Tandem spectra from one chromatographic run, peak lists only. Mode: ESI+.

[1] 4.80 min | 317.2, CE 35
m/z: 271.2 272.2 274.8 288.8 289.8 296.9 305.5
rel. int.: 100.0 28.4 2.3 10.7 2.4 3.0 2.8

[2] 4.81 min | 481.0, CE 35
m/z: 438.0 439.0 440.0 440.9 455.1 457.4
rel. int.: 24.1 12.9 100.0 18.9 2.0 14.5

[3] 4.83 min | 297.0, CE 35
m/z: 249.1 250.1 251.1 255.0 255.7 257.1 272.8 273.7
rel. int.: 8.5 41.1 10.8 22.4 100.0 2.2 4.2 3.0

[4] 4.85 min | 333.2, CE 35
m/z: 229.1 287.2 288.2 292.0 304.7 312.8 321.4
rel. int.: 3.4 100.0 13.8 2.4 12.3 6.9 3.3

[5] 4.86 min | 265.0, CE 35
m/z: 223.9 224.9 241.7 242.8
rel. int.: 100.0 15.3 15.5 2.3

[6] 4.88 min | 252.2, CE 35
m/z: 207.0 208.1 230.9
rel. int.: 100.0 9.2 2.9

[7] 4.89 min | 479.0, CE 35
m/z: 438.0 439.0 455.5
rel. int.: 100.0 15.4 16.0

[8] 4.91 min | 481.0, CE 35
m/z: 438.0 439.0 439.9 441.0 455.7 456.7 457.6
rel. int.: 27.7 10.1 100.0 16.1 4.6 2.3 15.8

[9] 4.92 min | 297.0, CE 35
m/z: 249.0 250.0 251.1 255.1 255.8 256.9 272.8 273.6
rel. int.: 6.3 27.2 8.2 37.6 100.0 2.8 3.6 4.3

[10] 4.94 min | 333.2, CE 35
m/z: 229.1 287.2 288.2 304.7 312.8 321.3
rel. int.: 3.7 100.0 16.9 13.1 11.9 6.3

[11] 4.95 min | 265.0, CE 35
m/z: 223.9 224.9 241.8 242.8
rel. int.: 100.0 17.8 17.0 2.3

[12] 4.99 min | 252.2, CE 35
m/z: 207.1 208.1 211.1 230.8 232.2
rel. int.: 100.0 8.3 3.3 2.3 2.3

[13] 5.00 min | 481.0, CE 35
m/z: 438.0 439.1 439.9 440.9 455.1 455.9 456.7 457.6
rel. int.: 26.0 15.7 100.0 17.4 2.5 3.2 2.7 14.7

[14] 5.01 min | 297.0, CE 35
m/z: 249.2 250.0 251.1 255.0 255.7 272.9 273.7
rel. int.: 4.6 14.3 4.5 22.1 100.0 4.9 2.8

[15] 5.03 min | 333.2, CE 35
m/z: 229.2 287.1 288.2 304.7 312.7 321.3
rel. int.: 3.2 100.0 13.9 11.3 16.4 6.9

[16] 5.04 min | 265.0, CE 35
m/z: 223.9 225.0 241.8 242.8
rel. int.: 100.0 19.5 14.0 3.4

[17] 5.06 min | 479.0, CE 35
m/z: 350.8 437.9 439.1 455.5 456.6
rel. int.: 6.4 100.0 18.6 13.9 2.9

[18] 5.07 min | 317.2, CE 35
m/z: 271.2 272.2 274.9 276.0 288.8 295.3 296.1 296.9 304.8
rel. int.: 100.0 27.0 3.1 3.2 10.3 3.3 3.1 2.6 2.7

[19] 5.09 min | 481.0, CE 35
m/z: 350.9 438.0 438.9 440.0 440.9 456.8 457.6 458.8
rel. int.: 3.1 17.4 11.8 100.0 16.5 4.8 13.3 2.3

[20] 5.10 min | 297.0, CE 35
m/z: 224.0 249.0 250.1 251.1 255.1 255.8 256.9 272.8 273.9 275.1 276.2 277.0 277.9 282.8 283.5 284.1 285.2 286.8
rel. int.: 5.1 6.6 24.1 10.8 100.0 91.1 6.6 12.8 10.3 35.4 12.2 4.2 6.2 2.7 3.5 9.5 5.3 2.2

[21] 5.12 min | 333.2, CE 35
m/z: 229.2 260.9 278.9 287.1 288.1 291.1 291.8 292.9 304.7 305.7 309.6 310.6 311.5 312.6 313.7 318.4 319.0 319.6 320.6 324.3
rel. int.: 3.6 8.2 2.5 100.0 14.7 6.8 31.1 3.5 11.4 2.0 4.2 3.2 10.6 5.9 2.3 5.2 3.2 2.3 3.5 3.8

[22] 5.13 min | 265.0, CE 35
m/z: 223.9 225.0 241.8 242.9 244.0
rel. int.: 100.0 17.0 18.6 7.2 3.0

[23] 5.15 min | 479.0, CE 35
m/z: 437.9 439.1 454.8 455.6 456.9 464.2
rel. int.: 100.0 16.3 4.9 13.0 5.3 2.2

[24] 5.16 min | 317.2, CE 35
m/z: 271.2 272.2 275.2 275.9 276.9 288.9 289.9 293.7 295.5 296.5 302.0 302.8 303.6 304.5
rel. int.: 100.0 26.6 2.9 11.3 3.2 7.7 2.9 2.8 19.7 6.2 3.3 7.6 3.7 5.7

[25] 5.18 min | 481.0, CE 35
m/z: 438.0 439.2 440.0 441.0 455.8 456.7 457.5 458.4 459.2 460.2
rel. int.: 20.2 17.5 100.0 16.1 3.1 4.3 13.1 3.4 3.9 2.8

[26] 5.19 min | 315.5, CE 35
m/z: 269.1 271.3 273.0 274.1 291.7 293.6 294.5 295.5 296.4 300.6 302.0 302.9 303.7 304.5 305.5 306.4 308.0 311.6 312.4 313.4
rel. int.: 5.7 23.1 4.4 6.0 4.5 35.5 100.0 10.7 3.0 22.9 25.3 21.4 8.8 4.1 2.9 2.5 8.3 6.7 2.5 2.3

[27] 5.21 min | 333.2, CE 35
m/z: 229.2 261.0 287.1 288.2 291.8 292.8 304.6 305.8 309.5 310.9 311.7 312.7 318.4 319.1 319.8 320.7 321.7 324.2 325.0
rel. int.: 3.3 4.2 100.0 15.1 45.7 7.8 10.9 2.1 6.1 7.6 6.4 14.1 12.1 5.7 7.9 2.4 3.9 5.3 3.6

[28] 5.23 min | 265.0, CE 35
m/z: 223.9 224.9 241.2 241.9 243.0 244.0
rel. int.: 100.0 17.0 2.1 12.8 5.6 3.0

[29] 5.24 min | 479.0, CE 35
m/z: 350.9 438.0 439.0 455.5 456.6
rel. int.: 2.5 100.0 18.4 13.6 4.6

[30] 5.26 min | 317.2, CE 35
m/z: 271.2 272.1 274.9 275.8 288.8 289.9 295.0 295.6 296.6 303.3
rel. int.: 100.0 28.0 3.3 5.1 10.8 2.8 2.2 5.7 4.9 2.0

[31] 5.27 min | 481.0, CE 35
m/z: 350.9 438.0 439.1 440.0 441.0 455.6 456.8 457.5 458.6
rel. int.: 4.6 32.1 12.2 100.0 16.6 3.5 4.8 12.9 2.3

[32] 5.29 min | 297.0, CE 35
m/z: 239.2 249.1 250.0 251.1 255.1 255.8 256.9 272.8 273.8 275.0 276.1 284.3
rel. int.: 6.2 3.0 13.0 6.2 58.0 100.0 3.9 6.7 5.3 6.2 3.1 2.8

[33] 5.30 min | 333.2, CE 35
m/z: 229.3 260.9 287.2 288.2 290.9 291.8 304.8 312.0 312.7 321.4
rel. int.: 2.7 4.8 100.0 14.7 3.7 8.5 10.5 2.4 7.1 2.7

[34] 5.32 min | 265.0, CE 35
m/z: 224.0 225.0 241.8 242.8
rel. int.: 100.0 18.8 13.4 5.3

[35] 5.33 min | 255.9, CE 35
m/z: 214.0 214.9 215.9 224.0 232.8 234.1 234.8
rel. int.: 2.9 100.0 4.7 2.7 4.1 2.7 9.2

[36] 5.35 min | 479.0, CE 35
m/z: 350.9 438.0 438.9 455.5 456.6
rel. int.: 7.3 100.0 18.5 14.1 2.1

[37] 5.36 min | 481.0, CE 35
m/z: 350.9 438.0 438.9 439.9 440.9 455.6 456.6 457.5 458.5
rel. int.: 4.5 22.1 11.9 100.0 16.3 4.9 2.3 14.6 3.0

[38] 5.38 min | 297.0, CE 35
m/z: 239.2 249.2 250.1 251.1 255.0 255.7 256.9 272.7 273.6 275.1
rel. int.: 7.2 4.1 15.9 6.3 32.9 100.0 3.0 5.0 4.2 2.6

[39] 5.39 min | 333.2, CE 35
m/z: 229.1 260.9 287.2 288.2 291.1 291.9 304.3 304.9 311.2 312.1 312.8 321.1
rel. int.: 3.6 2.1 100.0 17.5 2.7 7.5 2.4 8.3 5.2 5.3 7.5 2.7

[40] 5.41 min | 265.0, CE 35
m/z: 223.9 224.9 241.8 242.9
rel. int.: 100.0 16.2 14.5 3.7

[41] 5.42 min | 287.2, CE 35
m/z: 173.1 199.0 215.0 216.1 231.9 233.9 239.8 240.9 243.0 245.0 245.9 246.9 248.3 256.8 262.9 263.8 265.0 266.0 266.9 267.9 269.1 271.1 272.5 274.0 275.0 275.8 276.4 279.3
rel. int.: 6.7 11.2 20.6 7.2 8.4 5.9 96.3 37.1 20.1 71.5 27.5 25.3 9.8 6.0 29.5 25.9 62.7 100.0 86.8 18.9 32.9 23.3 8.0 17.8 18.1 26.8 10.6 7.3

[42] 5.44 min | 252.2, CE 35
m/z: 171.1 205.0 207.0 208.2 210.3 211.0 212.0 228.4 230.2 231.2 232.2 239.2 240.3
rel. int.: 3.7 6.5 100.0 10.3 3.6 11.5 2.5 2.4 15.7 14.5 5.4 4.8 5.9

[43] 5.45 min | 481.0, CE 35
m/z: 437.9 439.1 439.9 441.0 455.5 456.6 457.5 458.6
rel. int.: 23.6 18.5 100.0 19.6 4.1 2.4 17.1 2.2

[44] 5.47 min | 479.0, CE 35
m/z: 342.8 394.7 409.9 410.7 432.9 438.0 439.0 454.7 455.5 456.5
rel. int.: 2.6 3.0 2.2 8.6 4.6 100.0 15.3 2.5 14.1 2.7

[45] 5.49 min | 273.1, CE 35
m/z: 90.9 108.9 123.1 136.1 175.0 182.3 191.4 205.0 206.0 227.0 228.0 230.8 233.1 237.0 252.0 255.2 266.7 271.5
rel. int.: 27.5 2.1 3.1 2.8 11.3 6.4 5.6 38.6 6.2 100.0 2.1 15.6 5.7 2.3 19.7 7.2 6.5 13.7

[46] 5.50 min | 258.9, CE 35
m/z: 122.9 174.9 190.9 212.9
rel. int.: 100.0 2.5 84.1 15.4

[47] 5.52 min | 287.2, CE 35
m/z: 122.9 150.9 185.9 186.9 196.8 199.0 202.9 216.4 218.9 221.1 240.7 246.0 262.4
rel. int.: 4.7 31.7 3.3 4.6 12.2 4.2 4.8 5.6 100.0 10.0 6.7 10.1 7.0

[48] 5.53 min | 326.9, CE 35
m/z: 190.9 236.1 243.0 258.8 259.8 280.7 282.2 308.1 309.1
rel. int.: 19.8 6.8 25.6 100.0 2.8 73.1 2.3 53.3 9.3

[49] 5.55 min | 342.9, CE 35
m/z: 191.1 206.9 258.8 260.0 274.8 275.9 296.1 296.8 324.1 325.1 326.1
rel. int.: 4.2 11.1 91.3 4.0 100.0 2.5 6.2 14.8 34.9 6.8 2.2

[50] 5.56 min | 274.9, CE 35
m/z: 122.9 190.9 206.8
rel. int.: 29.9 100.0 55.5

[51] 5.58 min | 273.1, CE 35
m/z: 108.9 127.3 159.1 175.0 182.9 189.0 197.0 204.8 205.5 209.5 213.0 215.0 220.8 227.0 246.9 271.2
rel. int.: 7.2 13.3 10.7 81.5 5.3 5.8 14.0 48.8 9.4 4.0 24.2 60.9 6.8 100.0 4.9 53.9

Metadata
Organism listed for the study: Lotus japonicus
Mass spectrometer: LTQ-FT (Thermo Fisher Scientific)
Sample: ecotype: B-129; organism: Lotus japonicus; tissue: stem
Project: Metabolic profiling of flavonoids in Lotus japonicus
